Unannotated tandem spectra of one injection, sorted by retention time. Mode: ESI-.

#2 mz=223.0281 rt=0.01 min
MAJOR:
223.0279
MINOR:
74.9894 93.0002 122.8867 149.0082 158.1455 169.1449 206.9966

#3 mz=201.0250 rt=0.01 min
MAJOR:
59.0124
MINOR:
157.0350 158.8924 159.0144 159.8931 201.0248

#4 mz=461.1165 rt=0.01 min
MAJOR:
89.0414 281.0165 371.0659
MINOR:
223.0273 282.9955 339.0033 355.0349 442.3315 445.0857 461.1164

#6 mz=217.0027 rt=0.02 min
MAJOR:
59.0124 174.9917
MINOR:
73.9815 84.0710 95.0577 147.0850 217.0022

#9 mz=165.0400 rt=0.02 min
MAJOR:
149.0085
MINOR:
74.9893 91.0207 93.0000 150.0090 165.0400

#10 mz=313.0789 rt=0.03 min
MAJOR:
91.0206
MINOR:
50.0773 74.9894 93.0005 130.9788

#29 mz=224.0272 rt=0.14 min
MAJOR:
224.0288
MINOR:
71.3029 92.9998 94.8323 115.2960 124.4390 148.6965 159.7442 160.5286 162.3491

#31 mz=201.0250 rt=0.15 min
MAJOR:
59.0124
MINOR:
157.0348 158.8924 159.0142 159.8928 201.0249

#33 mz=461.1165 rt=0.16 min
MAJOR:
89.0414 281.0160 371.0665
MINOR:
204.9989 208.0125 339.0039 355.0367 395.1041 445.0854

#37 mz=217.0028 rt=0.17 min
MAJOR:
59.0123 174.9915 184.8579
MINOR:
85.9774 116.9267 118.0964 132.0950 137.9617 176.9832 217.0029

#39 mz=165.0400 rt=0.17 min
MAJOR:
75.0073 149.0084 165.0397
MINOR:
59.0124 71.0123 72.9917 91.0207 92.9999 129.0183 147.0291

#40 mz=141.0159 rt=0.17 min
MAJOR:
59.0124

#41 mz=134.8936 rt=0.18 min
MAJOR:
134.8935
MINOR:
59.0124 71.0125 72.9916 75.0073 89.0231 99.9244 117.0182

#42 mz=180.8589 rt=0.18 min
MAJOR:
180.8584
MINOR:
59.0124 66.0280 71.0124 89.0229 100.0346 101.0233 111.9190 123.0240 123.0551

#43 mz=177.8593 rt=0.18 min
MAJOR:
177.8591
MINOR:
65.0129 119.0470 120.0554 145.8891

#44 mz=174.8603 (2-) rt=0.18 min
MAJOR:
59.0124 71.0124 87.0073 92.9266 115.0024 174.8601
MINOR:
72.9916 73.0281 85.0279 116.9272

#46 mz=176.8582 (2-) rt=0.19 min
MAJOR:
94.9236 176.8579
MINOR:
59.0123 79.7298 111.6325 117.0067 123.9385 131.1766 153.4887 167.1597

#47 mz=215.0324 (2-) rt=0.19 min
MAJOR:
94.9236 96.9208
MINOR:
59.0125 71.0123 75.3355 89.0231 123.8273 144.3513 182.8594 215.0314

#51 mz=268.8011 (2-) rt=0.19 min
MAJOR:
92.9266 94.9237
MINOR:
150.8856 152.8827

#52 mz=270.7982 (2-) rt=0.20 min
MAJOR:
92.9266 94.9237
MINOR:
96.9207 152.8826 154.8797

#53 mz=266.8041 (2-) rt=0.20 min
MAJOR:
92.9266
MINOR:
150.8856

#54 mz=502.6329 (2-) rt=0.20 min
MAJOR:
92.9266 94.9236 150.8855 152.8826 268.8009
MINOR:
116.9712 208.8442 210.8416 266.8027 270.7978

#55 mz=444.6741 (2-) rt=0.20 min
MAJOR:
92.9266 94.9237 116.9712 152.8826
MINOR:
141.0159 150.8855 208.8444 210.8417 268.8008 270.7983

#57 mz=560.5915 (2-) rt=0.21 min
MAJOR:
92.9266 94.9237 268.8008
MINOR:
116.9715 150.8857 152.8826 208.8445 210.8420 266.8039 270.7987

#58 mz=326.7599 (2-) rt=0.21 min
MAJOR:
92.9266 94.9237
MINOR:
150.8854 152.8828 208.8448 210.8415

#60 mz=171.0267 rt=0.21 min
MAJOR:
89.0230

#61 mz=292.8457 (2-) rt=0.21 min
MAJOR:
92.9266 94.9237
MINOR:
150.8855 152.8824

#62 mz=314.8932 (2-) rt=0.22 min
MAJOR:
92.9266
MINOR:
116.9713 150.8855

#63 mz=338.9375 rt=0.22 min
MAJOR:
92.9266 116.9712

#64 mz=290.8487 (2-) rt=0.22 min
MAJOR:
92.9266
MINOR:
150.8858

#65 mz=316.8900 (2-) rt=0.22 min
MAJOR:
92.9266 94.9237
MINOR:
116.9711 118.9682 152.8825

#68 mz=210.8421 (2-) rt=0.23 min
MAJOR:
92.9266 94.9236
MINOR:
152.8823

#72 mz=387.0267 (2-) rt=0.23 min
MAJOR:
59.0124 141.0158
MINOR:
92.9266 94.9236 116.9712 152.8824 210.8429 222.9370

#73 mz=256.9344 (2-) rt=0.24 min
MAJOR:
92.9266
MINOR:
116.9713

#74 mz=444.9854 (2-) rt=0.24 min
MAJOR:
92.9266 94.9237 116.9711
MINOR:
59.0124 141.0158 150.8856 152.8825 198.8917 210.8420 268.8004

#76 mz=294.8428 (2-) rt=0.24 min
MAJOR:
92.9266 94.9237 96.9207
MINOR:
87.0074 126.9875 152.8821 154.8799

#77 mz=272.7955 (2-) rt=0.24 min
MAJOR:
92.9266 94.9237 96.9207
MINOR:
150.8855 152.8829 154.8796 212.8395

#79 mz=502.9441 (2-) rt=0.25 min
MAJOR:
92.9266 94.9237 116.9713
MINOR:
150.8856 152.8823 208.8448 210.8419 266.8046 268.8016 270.7977

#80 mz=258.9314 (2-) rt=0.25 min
MAJOR:
94.9237
MINOR:
92.9266 116.9711 118.9683 176.8994

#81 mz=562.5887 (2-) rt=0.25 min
MAJOR:
92.9267 94.9237 152.8825 268.8010 270.7980
MINOR:
150.8854 154.8800 210.8416 234.8862 328.7569

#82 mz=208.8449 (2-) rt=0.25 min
MAJOR:
92.9266

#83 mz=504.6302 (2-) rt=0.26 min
MAJOR:
92.9266 94.9236
MINOR:
96.9208 116.9715 118.9682 150.8858 152.8824 210.8415 268.8021 270.7990

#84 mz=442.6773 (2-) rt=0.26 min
MAJOR:
92.9266 94.9236 150.8855
MINOR:
92.1531 152.8829 173.3327 208.8445 210.8419 266.8044 268.8006

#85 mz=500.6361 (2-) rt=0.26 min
MAJOR:
92.9266 94.9237 150.8855
MINOR:
91.6534 96.9210 152.8824 208.8442 210.8422 266.8037 268.8014

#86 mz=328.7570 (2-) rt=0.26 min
MAJOR:
92.9266 94.9237 152.8824
MINOR:
96.9207 141.0159 150.8856 154.8798 210.8418 212.8393 218.4769

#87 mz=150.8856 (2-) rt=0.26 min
MAJOR:
92.9266

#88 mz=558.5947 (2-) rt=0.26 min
MAJOR:
92.9266 94.9235 150.8858 208.8447 266.8039 268.8008
MINOR:
152.8829 210.8419 326.7583 384.5233

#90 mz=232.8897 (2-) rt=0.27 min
MAJOR:
92.9266
MINOR:
116.9714

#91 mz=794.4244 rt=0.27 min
MAJOR:
92.9266 94.9239 150.8850 152.8829 208.8447 210.8420 266.8043 268.8018 270.7969
MINOR:
326.7568

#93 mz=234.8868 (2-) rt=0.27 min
MAJOR:
92.9266 94.9236
MINOR:
152.8828

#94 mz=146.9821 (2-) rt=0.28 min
MAJOR:
89.0230

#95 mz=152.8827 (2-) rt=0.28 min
MAJOR:
92.9266 94.9237
MINOR:
71.0124

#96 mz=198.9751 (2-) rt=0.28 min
MAJOR:
116.9711
MINOR:
59.0124 92.9267 117.0544

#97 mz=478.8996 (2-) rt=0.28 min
MAJOR:
92.9266
MINOR:
94.9238 116.9710 150.8855 174.9304 198.8913 232.8894 256.8504 445.8329 500.1512

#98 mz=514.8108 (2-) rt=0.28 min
MAJOR:
92.9266 94.9236 152.8823 210.8420
MINOR:
150.8856 208.8442 256.8501 258.8497 268.8007 292.8464

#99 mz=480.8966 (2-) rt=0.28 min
MAJOR:
92.9266 94.9236
MINOR:
116.9714 118.9685 152.8830 198.8921 234.8868 256.8515 258.8481 316.8078

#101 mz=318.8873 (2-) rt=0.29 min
MAJOR:
94.9237 96.9207
MINOR:
92.9267 116.9710 118.9685 154.8802

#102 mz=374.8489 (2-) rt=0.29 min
MAJOR:
92.9265 94.9237 210.8420
MINOR:
65.6347 100.8527 131.0526 150.8856 152.8830 170.9325 198.8917

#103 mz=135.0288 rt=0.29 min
MAJOR:
75.0073 135.0287
MINOR:
59.0124 71.0124 72.9916 89.0229 92.0240 94.9237 117.0182

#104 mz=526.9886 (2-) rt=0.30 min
MAJOR:
116.9711
MINOR:
59.0123 92.9266 94.9238 141.0157 198.8915 198.9753 222.9366 280.8943 280.9796

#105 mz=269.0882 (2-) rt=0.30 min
MAJOR:
89.0230 92.9266 94.9236
MINOR:
150.8857 152.8826 210.8418

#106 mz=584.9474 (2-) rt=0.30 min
MAJOR:
92.9266 116.9712 198.8916 256.8507
MINOR:
94.9238 174.9303 198.9748 256.9341 280.8955 483.4240

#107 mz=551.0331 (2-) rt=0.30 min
MAJOR:
59.0123 141.0158 222.9365
MINOR:
92.9266 94.9236 116.9713 223.0195 246.9827 258.8482 304.9392

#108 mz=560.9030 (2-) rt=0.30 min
MAJOR:
92.9266
MINOR:
94.9239 116.9711 150.8858 198.8920 232.8890 256.8522 256.9354 268.8008 338.8529

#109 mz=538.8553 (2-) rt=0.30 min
MAJOR:
92.9266 94.9237 210.8419
MINOR:
152.8825 198.8915 234.8870 256.8504 258.8480 292.8455 316.8071

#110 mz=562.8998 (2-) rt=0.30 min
MAJOR:
92.9266 94.9237
MINOR:
116.9713 118.9685 152.8827 198.8916 200.8890 234.8868 258.8481 316.8086

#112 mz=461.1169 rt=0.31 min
MAJOR:
89.0414 92.9266 116.9711 281.0165 371.0656
MINOR:
94.9240 174.9302 339.0045 355.0342 444.0262

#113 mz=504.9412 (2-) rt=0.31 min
MAJOR:
92.9266 94.9237 116.9710 118.9683
MINOR:
198.8912 200.8890 228.8137 258.8471 282.8933 317.8034

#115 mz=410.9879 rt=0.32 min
MAJOR:
59.0124 141.0158 246.9810
MINOR:
55.0092 92.9266 94.9237 96.9210 105.0362 144.9642 182.9875

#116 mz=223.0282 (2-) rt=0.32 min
MAJOR:
59.0124 141.0158
MINOR:
223.0280

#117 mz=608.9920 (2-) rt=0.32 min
MAJOR:
116.9712 141.0159 198.8917 280.8958
MINOR:
59.0125 92.9267 198.9754 222.9364 280.9785 304.9390

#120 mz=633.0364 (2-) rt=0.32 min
MAJOR:
59.0124 141.0158 222.9363 304.9404
MINOR:
92.9268 94.9238 116.9713 223.0200 246.9803 305.0231

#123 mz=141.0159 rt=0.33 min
MAJOR:
59.0124

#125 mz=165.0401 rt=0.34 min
MAJOR:
149.0085
MINOR:
74.9893 75.0073 91.0206 92.9999 165.0399

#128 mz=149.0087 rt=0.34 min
MAJOR:
89.0230 149.0085
MINOR:
55.0667 59.0123 65.0129 65.9971 74.9893 92.9998 131.0600

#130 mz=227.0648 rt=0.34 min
MAJOR:
127.0502 145.0607 145.0972
MINOR:
59.0124 97.0649 109.0393 117.8740 125.0344 128.0344

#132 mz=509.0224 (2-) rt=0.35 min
MAJOR:
59.0124 141.0158
MINOR:
99.0048 116.9711 180.9256 222.9362 223.0199 246.9819 262.9303 304.9412

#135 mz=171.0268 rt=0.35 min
MAJOR:
89.0230

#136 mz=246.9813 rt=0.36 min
MAJOR:
59.0124 141.0158
MINOR:
81.0256 83.9332 92.9514 114.9811 135.9639 165.0397 182.9888 237.0049

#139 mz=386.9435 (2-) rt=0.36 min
MAJOR:
59.0124 141.0158
MINOR:
116.9712 222.9366

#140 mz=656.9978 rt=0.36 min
MAJOR:
141.0159 246.9811 328.9845
MINOR:
59.0122 92.9267 270.9436 328.9019 384.9099 410.9878 564.6641

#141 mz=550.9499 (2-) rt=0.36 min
MAJOR:
59.0124 141.0158 222.9364
MINOR:
116.9713 223.0195 246.9811 304.9410 305.0229

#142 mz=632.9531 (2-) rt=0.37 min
MAJOR:
59.0124 141.0158 222.9366 304.9395
MINOR:
59.0151 116.9710 223.0200 246.8986 246.9813 305.0233

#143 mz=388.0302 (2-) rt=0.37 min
MAJOR:
59.0124 141.0156 142.0190
MINOR:
60.0158 85.3980 116.9715 202.4914 222.9375 315.6784 408.8608

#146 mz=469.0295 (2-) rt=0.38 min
MAJOR:
59.0124 141.0158
MINOR:
116.9711 222.9364 223.0194 304.9403

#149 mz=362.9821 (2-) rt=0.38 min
MAJOR:
116.9711
MINOR:
59.0124 92.9266 141.0157 198.8915

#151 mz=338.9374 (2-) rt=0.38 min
MAJOR:
92.9266 116.9710
MINOR:
68.9562 70.4540 89.7595 93.3375 95.6023 129.2145 198.8917

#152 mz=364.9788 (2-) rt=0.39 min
MAJOR:
94.9237 118.9683
MINOR:
59.0125 65.3285 92.1534 116.9713 141.0157 199.3440 200.8889 201.0250

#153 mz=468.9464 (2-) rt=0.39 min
MAJOR:
59.0124 141.0158
MINOR:
116.9713 222.9362 223.0200 304.9406

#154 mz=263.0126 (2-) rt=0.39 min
MAJOR:
59.0124 141.0158
MINOR:
60.1353 78.6555 99.0050 112.0456 152.9851 165.0808 180.9247 184.4433

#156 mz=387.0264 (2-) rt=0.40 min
MAJOR:
59.0124 141.0158
MINOR:
116.9712 222.9363

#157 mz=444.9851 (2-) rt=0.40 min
MAJOR:
116.9712
MINOR:
53.9621 59.0124 92.9266 93.0091 96.4708 137.7133 141.0159 198.8921 198.9747

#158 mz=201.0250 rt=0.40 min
MAJOR:
59.0124
MINOR:
89.0230 94.9237 118.9684 157.0347 159.0139 201.0250

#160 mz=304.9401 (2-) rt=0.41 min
MAJOR:
59.0124 141.0158
MINOR:
116.9712 222.9353 223.0289

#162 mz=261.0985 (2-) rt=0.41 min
MAJOR:
150.9877 243.0880 261.0981
MINOR:
74.9896 92.9998 95.9726 243.3227 245.0669 275.4665 279.1086

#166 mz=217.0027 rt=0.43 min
MAJOR:
59.0124 174.9915
MINOR:
154.1255 199.1792 217.0027

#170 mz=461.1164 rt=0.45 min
MAJOR:
89.0414 281.0163 371.0659
MINOR:
105.8917 180.9953 271.7619 282.9957 339.0036 355.0352 445.0863

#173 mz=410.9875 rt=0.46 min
MAJOR:
59.0123 141.0159 246.9814
MINOR:
66.9867 340.0696 349.9463

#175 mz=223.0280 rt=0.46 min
MAJOR:
59.0124 223.0279
MINOR:
74.9893 93.0000 141.0158 149.0086 206.9964

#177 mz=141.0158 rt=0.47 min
MAJOR:
59.0124

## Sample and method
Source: Homo sapiens
MS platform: Thermo Scientific Q Exactive Orbitrap
Preparation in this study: 40 µL CSF extracted with cold MeOH:MeCN:H2O (5:3:2), shaken, centrifuged; supernatant analysed by UHPLC-MS on Q Exactive or Exploris 120, positive and negative modes, metabolomics, lipidomics and oxylipin panels.
Run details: clinical group: secondary progressive multiple sclerosis; treatment: intracerebroventricular transplantation of allogeneic neural stem cells; material: cerebrospinal fluid; method: lipidomics negative mode; time: 12 months after transplantation
Project: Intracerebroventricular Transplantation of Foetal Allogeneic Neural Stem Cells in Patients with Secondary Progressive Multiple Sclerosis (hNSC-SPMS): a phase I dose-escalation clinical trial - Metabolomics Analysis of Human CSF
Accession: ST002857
